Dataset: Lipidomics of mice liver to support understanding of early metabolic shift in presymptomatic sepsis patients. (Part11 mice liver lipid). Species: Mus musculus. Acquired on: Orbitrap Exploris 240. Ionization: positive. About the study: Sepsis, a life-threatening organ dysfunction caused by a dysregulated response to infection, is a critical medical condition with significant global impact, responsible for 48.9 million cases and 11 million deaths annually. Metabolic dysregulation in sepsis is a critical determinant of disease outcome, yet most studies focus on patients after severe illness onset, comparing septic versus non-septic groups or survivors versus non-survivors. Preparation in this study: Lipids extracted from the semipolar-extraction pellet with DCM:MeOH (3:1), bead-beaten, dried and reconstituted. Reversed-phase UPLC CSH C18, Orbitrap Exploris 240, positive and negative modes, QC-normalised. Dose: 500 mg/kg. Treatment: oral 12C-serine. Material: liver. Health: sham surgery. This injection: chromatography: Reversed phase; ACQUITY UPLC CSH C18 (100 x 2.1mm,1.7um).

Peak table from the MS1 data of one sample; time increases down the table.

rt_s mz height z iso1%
121 358.068 5.6e5 - -
121 566.277 4.6e5 - -
121 227.022 4.0e5 - -
121 227.452 3.2e5 - -
121 540.447 2.6e5 - -
121 598.189 2.5e5 - -
121 588.259 2.0e5 - -
121 267.001 1.8e5 - -
121 546.400 9.4e5 - -
121 626.215 4.8e5 1 57
122 518.369 9.5e5 1 41
122 574.432 6.6e5 - -
122 523.324 4.5e5 - -
122 468.389 1.8e5 - -
122 560.416 2.0e5 - -
122 240.096 1.8e5 - -
124 285.221 4.5e5 - -
124 508.340 2.7e5 1 34
124 350.892 2.1e5 - -
124 480.405 1.8e5 1 27
128 713.611 5.9e5 - -
128 728.622 5.6e5 1 52
128 473.196 2.0e5 - -
128 467.199 1.9e5 - -
128 551.214 1.6e5 - -
128 425.222 1.5e5 - -
129 483.226 1.0e6 1 28
129 683.543 4.7e5 1 43
129 706.507 4.5e5 - -
129 399.259 4.1e5 1 33
129 714.472 3.4e5 1 42
129 236.168 3.1e5 - -
129 496.340 3.0e5 1 25
129 369.240 2.8e5 1 31
129 819.458 2.6e5 1 46
129 669.548 2.3e5 1 41
129 515.396 2.2e5 - -
129 726.471 2.0e5 1 56
129 729.487 1.7e5 - -
129 331.248 1.7e5 - -
